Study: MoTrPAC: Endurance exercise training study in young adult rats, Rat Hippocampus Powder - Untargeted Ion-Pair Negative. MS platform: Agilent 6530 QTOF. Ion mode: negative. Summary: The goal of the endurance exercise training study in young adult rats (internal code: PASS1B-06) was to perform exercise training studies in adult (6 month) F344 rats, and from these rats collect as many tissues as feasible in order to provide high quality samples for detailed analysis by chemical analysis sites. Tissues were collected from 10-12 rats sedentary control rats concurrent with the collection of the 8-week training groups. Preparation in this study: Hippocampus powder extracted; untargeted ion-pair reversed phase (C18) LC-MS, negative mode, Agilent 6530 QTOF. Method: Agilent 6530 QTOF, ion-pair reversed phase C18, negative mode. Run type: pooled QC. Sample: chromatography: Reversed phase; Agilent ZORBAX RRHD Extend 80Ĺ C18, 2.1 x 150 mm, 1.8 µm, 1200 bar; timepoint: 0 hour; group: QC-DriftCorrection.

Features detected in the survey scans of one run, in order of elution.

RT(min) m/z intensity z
15.72 947.523 1.1e3 -
15.72 631.470 1.0e3 -
15.72 674.402 9.9e2 -
15.72 660.380 9.6e2 -
15.73 414.227 2.6e3 -
15.73 564.366 2.2e3 -
15.73 411.253 1.5e3 -
15.73 621.335 1.5e3 -
15.73 923.525 1.3e3 1
15.75 480.310 4.0e3 1
15.75 627.433 1.9e3 -
15.75 642.305 1.5e3 -
15.75 931.527 1.1e3 -
15.75 650.266 9.9e2 -
15.75 732.619 8.9e2 -
15.75 690.397 8.8e2 -
15.77 656.832 4.1e3 -
15.77 805.440 4.0e3 1
15.77 540.366 3.3e3 1
15.77 952.402 3.2e3 1
15.77 634.335 1.4e3 -
15.77 974.385 1.1e3 -
15.77 597.356 1.0e3 -
15.77 628.321 1.0e3 -
15.77 974.171 9.8e2 -
15.77 671.330 9.2e2 -
15.77 549.293 8.9e2 -
15.78 798.275 1.1e3 -
15.78 965.534 1.0e3 -
15.78 662.373 8.8e2 -
15.80 464.313 3.5e3 1
15.80 544.291 2.0e3 1
15.80 932.523 8.9e2 -
15.82 415.307 3.3e3 1
15.82 1095.216 2.0e3 -
15.82 1038.019 1.5e3 -
15.82 267.233 1.3e3 -
15.82 491.322 1.3e3 -
15.82 842.482 8.7e2 -
15.83 506.326 2.1e3 -
15.83 486.877 1.9e3 -
15.83 953.042 1.5e3 -
15.83 484.275 9.8e2 -
15.85 569.358 4.1e3 1
15.85 701.400 1.8e3 1
15.85 1122.997 1.2e3 1
15.85 824.291 1.1e3 -
15.85 1055.343 8.8e2 -
15.87 389.301 4.1e3 -
15.87 611.371 2.5e3 -
15.87 566.383 2.2e3 1
15.87 1032.369 1.7e3 1
15.87 877.500 1.5e3 1
15.87 896.493 9.2e2 -
15.87 887.572 9.0e2 -
15.87 886.562 8.8e2 -
15.88 571.854 3.0e3 -
15.88 596.357 2.3e3 -
15.88 231.944 1.6e3 -
15.88 712.440 1.6e3 1
15.88 610.373 1.5e3 -
15.88 898.508 1.2e3 -
15.88 654.340 9.5e2 -
15.88 992.507 8.7e2 -
15.90 401.899 2.1e3 -
15.90 806.619 1.1e3 -
15.90 648.384 9.3e2 -
15.92 305.249 3.3e3 1
15.92 715.416 3.1e3 1
15.92 907.530 1.8e3 -
15.92 390.227 1.3e3 -
15.92 396.146 1.1e3 -
15.93 1160.130 2.7e3 1
15.93 667.625 1.8e3 -
15.93 999.224 1.2e3 -
15.93 744.288 1.2e3 -
15.93 800.393 1.0e3 -
15.93 963.519 8.7e2 -
15.95 552.353 2.8e3 1
15.95 1075.153 2.8e3 1
15.95 562.356 2.3e3 1
15.95 1012.183 2.2e3 1
15.95 574.332 2.0e3 1
15.95 961.623 1.4e3 -
15.95 644.319 1.4e3 -
15.95 983.606 1.1e3 -
15.97 389.308 3.4e3 -
15.97 1088.650 3.3e3 1
15.97 647.290 1.6e3 1
15.97 791.585 1.1e3 -
15.97 645.317 1.0e3 -
15.97 789.614 9.7e2 -
15.98 1173.629 2.6e3 1
15.98 746.384 1.7e3 1
15.98 568.364 1.7e3 -
15.98 834.335 1.6e3 1
15.98 789.442 1.3e3 -
15.98 834.529 1.1e3 -
15.98 900.514 9.1e2 -
15.98 835.543 9.0e2 -
16.00 1105.740 2.5e3 1
16.00 611.526 1.5e3 -
16.00 568.357 1.5e3 -
16.00 831.360 1.0e3 -
16.00 312.173 9.3e2 -
16.02 508.341 3.4e3 -
16.02 752.333 3.0e3 1
16.02 837.310 2.4e3 -
16.02 749.359 2.2e3 1
16.02 506.326 1.5e3 -
16.02 283.264 1.4e3 -
16.02 922.286 1.2e3 1
16.02 971.610 1.2e3 -
16.02 1033.529 1.2e3 -
16.02 930.561 1.1e3 1
16.02 828.612 1.0e3 -
16.02 848.541 1.0e3 -
16.02 974.588 1.0e3 -
16.03 948.550 2.2e3 1
16.03 586.221 1.7e3 -
16.03 589.195 1.6e3 -
16.03 593.464 1.5e3 -
16.03 1056.817 1.4e3 1
16.03 924.866 1.3e3 1
16.03 927.589 1.2e3 -
16.03 576.376 1.0e3 -
16.03 583.245 9.3e2 -
16.03 919.311 9.1e2 -
16.03 584.470 8.9e2 -
16.05 501.243 4.1e3 -
16.05 425.188 4.1e3 1
16.05 811.677 3.9e3 1
16.05 507.192 2.8e3 1
16.05 437.144 2.3e3 -
16.05 945.576 2.3e3 1
16.05 893.680 2.2e3 1
16.05 586.531 2.2e3 -
16.05 923.865 1.4e3 -
16.05 942.599 1.3e3 -
16.05 1030.551 1.2e3 -
16.05 507.328 1.2e3 -
16.05 671.199 1.1e3 -
16.05 630.386 9.1e2 -
16.05 1001.841 8.9e2 1
16.05 674.174 8.9e2 -
16.05 1009.471 8.7e2 -
16.05 632.385 8.7e2 -
16.07 504.217 4.1e3 -
16.07 700.436 2.3e3 1
16.07 697.462 2.1e3 1
16.07 886.535 1.0e3 -
16.07 439.139 9.6e2 -
16.07 883.563 9.2e2 -
16.07 703.411 9.0e2 -
16.07 1182.199 8.8e2 -
16.08 608.393 4.0e3 1
16.08 592.169 1.1e3 -
16.10 696.347 1.7e3 1
16.10 866.301 1.2e3 1
16.10 951.279 1.1e3 -
16.10 839.537 9.1e2 1
16.12 905.553 9.9e2 -
16.12 781.321 9.7e2 -
16.13 609.485 1.5e3 -
16.13 669.456 1.2e3 -
16.13 1051.519 1.0e3 -
16.13 866.588 9.6e2 -
16.13 312.171 9.1e2 -
16.15 889.589 2.6e3 -
16.15 641.474 2.2e3 1
16.15 644.447 2.1e3 -
16.15 732.455 1.9e3 1
16.15 887.606 1.6e3 -
16.15 886.599 1.5e3 -
16.15 863.709 1.3e3 -
16.15 843.566 9.0e2 -
16.17 416.242 3.7e3 -
16.17 413.267 2.6e3 1
16.17 536.182 1.6e3 -
16.17 854.626 1.4e3 1
16.17 609.260 1.3e3 -
16.17 612.235 1.2e3 -
16.17 931.528 1.2e3 -
16.17 830.626 1.2e3 1
16.17 720.480 1.1e3 -
16.17 645.494 1.1e3 -
16.17 971.592 1.0e3 -
16.17 621.157 8.7e2 -
16.18 463.159 2.8e3 1
16.18 749.492 2.6e3 1
16.18 752.466 2.3e3 1
16.18 971.726 1.8e3 1
16.18 950.883 1.6e3 -
16.18 717.505 1.6e3 -
16.18 755.440 1.6e3 -
16.18 939.738 1.5e3 1
16.18 618.184 1.5e3 -
16.18 429.209 1.0e3 -
16.18 837.449 1.0e3 1
16.18 613.525 9.9e2 -
16.20 530.233 3.4e3 1
16.20 527.258 2.9e3 1
16.20 533.207 2.9e3 -
16.20 611.543 2.2e3 1
16.20 615.209 1.9e3 -
16.20 949.880 1.7e3 -
16.20 1027.858 9.5e2 -
16.20 646.498 9.4e2 -
16.22 682.415 1.1e3 -
16.22 496.308 1.1e3 -
16.23 365.260 9.8e2 -
16.23 452.207 9.7e2 -
16.25 1144.135 2.0e3 -
16.25 1026.194 1.7e3 -
16.25 908.534 1.2e3 -
16.25 869.577 9.7e2 -
16.27 974.180 2.1e3 -
16.27 426.234 9.5e2 -
16.27 835.502 8.8e2 -
16.28 719.248 3.4e3 1
16.28 804.224 3.2e3 1
16.28 889.203 2.7e3 1
16.28 546.317 2.1e3 1
16.28 1059.159 1.8e3 1
16.28 435.288 1.3e3 -
16.28 568.315 9.6e2 -
16.28 578.353 9.2e2 -
16.28 631.298 9.2e2 -
16.30 269.248 1.6e3 -
16.30 527.307 1.1e3 -
16.32 401.899 2.2e3 -
16.32 933.540 1.6e3 -
16.32 390.312 1.2e3 -
16.32 932.530 1.1e3 -
16.32 312.174 1.1e3 -
16.33 1077.142 9.7e2 -
16.35 583.335 9.9e2 -
16.37 444.316 2.1e3 -
16.37 1049.011 1.5e3 2
16.37 569.357 1.5e3 -
16.37 492.321 1.4e3 -
16.37 481.122 8.8e2 -
16.38 1049.510 1.4e3 2
16.38 1124.213 1.0e3 -
16.38 828.502 1.0e3 -
16.38 870.547 9.3e2 -
16.40 445.368 1.2e3 -
16.40 506.241 1.0e3 -
16.40 443.248 9.2e2 -
16.42 307.265 4.0e3 1
16.42 471.265 2.4e3 1
16.42 495.299 1.2e3 -
16.42 1060.000 9.0e2 -
16.43 389.268 1.4e3 -
16.43 392.242 1.4e3 -
16.45 913.580 1.4e3 1
16.45 889.521 1.4e3 -
16.45 931.532 1.3e3 -
16.45 599.368 1.1e3 -
16.45 963.548 9.0e2 -
16.47 1122.997 1.5e3 -
16.47 494.330 1.2e3 -
16.47 467.288 1.2e3 -
16.47 878.558 1.1e3 -
16.48 861.504 2.2e3 1
16.48 351.252 1.5e3 -
16.48 572.314 1.3e3 -
16.48 935.537 1.0e3 -
16.48 961.535 9.2e2 -
16.48 736.056 8.9e2 -
16.50 269.249 2.0e3 -
16.50 354.226 1.3e3 -
16.50 491.325 8.7e2 -
16.52 1157.988 1.6e3 2
16.52 1040.214 1.3e3 -
16.52 830.518 8.9e2 -
16.52 1137.504 8.7e2 -
16.53 1083.025 3.5e3 2
16.53 1115.502 3.1e3 2
16.53 1104.520 1.3e3 -
16.55 1094.015 1.4e3 2
16.55 748.485 1.4e3 -
16.55 1117.012 1.3e3 -
16.55 112.986 1.1e3 -
16.55 804.226 1.0e3 -
16.55 493.327 8.7e2 -
16.57 851.538 1.3e3 -
16.57 1136.500 1.0e3 2
16.57 937.576 9.7e2 1
16.57 390.000 9.7e2 -
16.58 571.373 1.2e3 -
16.60 527.310 1.5e3 -
16.60 826.490 1.3e3 1
16.62 716.458 9.9e2 -
16.62 595.996 9.2e2 -
16.62 1020.497 9.1e2 -
16.62 903.569 9.0e2 -
16.63 820.602 1.3e3 -
16.63 572.313 1.2e3 1
16.63 992.520 1.0e3 -
16.63 856.536 9.0e2 -
16.65 878.513 1.8e3 1
16.65 962.540 1.7e3 -
16.65 295.264 1.1e3 -
16.65 556.981 1.0e3 -
16.65 459.329 9.6e2 -
16.67 960.529 3.2e3 -
16.68 794.582 2.0e3 -
16.68 848.567 1.0e3 -
16.68 857.509 9.6e2 -
16.70 417.323 2.9e3 1
16.70 878.558 1.4e3 -
16.70 494.330 1.4e3 -
16.70 835.514 1.2e3 -
16.70 636.010 9.6e2 -
16.70 830.522 8.8e2 1
16.72 907.538 2.3e3 -
16.72 991.521 1.2e3 1
16.72 1133.447 1.2e3 -
16.72 1161.475 1.1e3 -
16.72 651.406 1.1e3 -
16.72 1132.494 9.0e2 -
16.72 901.591 8.9e2 -
16.72 492.323 8.8e2 -
16.73 904.557 1.3e3 1
16.73 890.523 9.1e2 -
16.75 729.595 1.8e3 -
16.75 399.322 9.4e2 -
16.77 551.359 3.2e3 1
16.77 458.330 1.8e3 -
16.77 636.335 1.7e3 -
16.77 545.282 1.3e3 1
16.77 1047.516 1.1e3 -
16.77 812.508 9.7e2 -
16.78 848.524 1.1e3 -
16.78 881.520 1.0e3 -
16.80 415.324 1.1e3 -
16.82 891.537 1.6e3 1
16.83 928.538 1.3e3 -
16.83 783.553 9.6e2 -
16.83 810.494 8.8e2 -
16.85 836.526 9.4e2 -
16.85 566.100 9.2e2 -
16.87 1083.023 1.9e3 2
16.87 1048.472 1.5e3 -
16.87 231.943 1.5e3 -
16.87 885.604 1.4e3 -
16.87 915.532 1.3e3 -
16.87 339.201 1.3e3 -
16.87 812.586 1.3e3 -
16.87 513.991 1.1e3 -
16.87 874.582 1.0e3 -
16.87 1073.509 9.7e2 -
16.87 1105.470 9.3e2 -
16.87 1136.502 9.2e2 -
16.87 577.373 9.1e2 -
16.88 878.519 2.4e3 1
16.88 805.568 1.5e3 -
16.88 963.489 1.4e3 -
16.88 803.616 1.2e3 -
16.88 1094.011 9.5e2 -
16.88 929.113 9.2e2 -
16.88 957.552 8.9e2 -
16.90 903.966 2.0e3 -
16.90 935.536 1.4e3 -
16.90 847.563 1.3e3 -
16.90 820.550 1.2e3 -
16.90 833.494 1.1e3 -
16.91 1054.228 2.5e3 -
16.91 469.029 1.5e3 -
16.91 610.408 1.1e3 -
16.91 861.630 9.7e2 -
16.91 414.330 9.5e2 -
16.93 1018.011 3.3e3 2
16.93 850.537 2.8e3 -
16.93 547.397 2.4e3 -
16.93 1019.495 2.2e3 1
16.93 613.386 1.4e3 -
16.93 484.277 1.4e3 -
16.93 832.563 8.8e2 -
16.95 903.466 1.8e3 -
16.95 859.540 1.3e3 -
16.95 744.640 1.2e3 -
16.95 1076.499 1.0e3 -
16.95 963.512 1.0e3 -
16.96 854.518 1.0e3 -
16.96 750.548 9.8e2 -
16.96 1060.505 9.6e2 -
16.98 636.422 1.2e3 -
16.98 143.992 1.1e3 -
17.00 1011.857 3.8e3 -
17.00 756.499 3.6e3 1
17.00 985.833 2.3e3 1
17.00 428.252 2.2e3 -
17.00 734.505 1.8e3 1
17.00 507.279 1.6e3 -
17.00 359.296 1.6e3 -
17.00 431.226 1.5e3 -
17.00 611.277 1.5e3 -
17.00 731.530 1.4e3 -
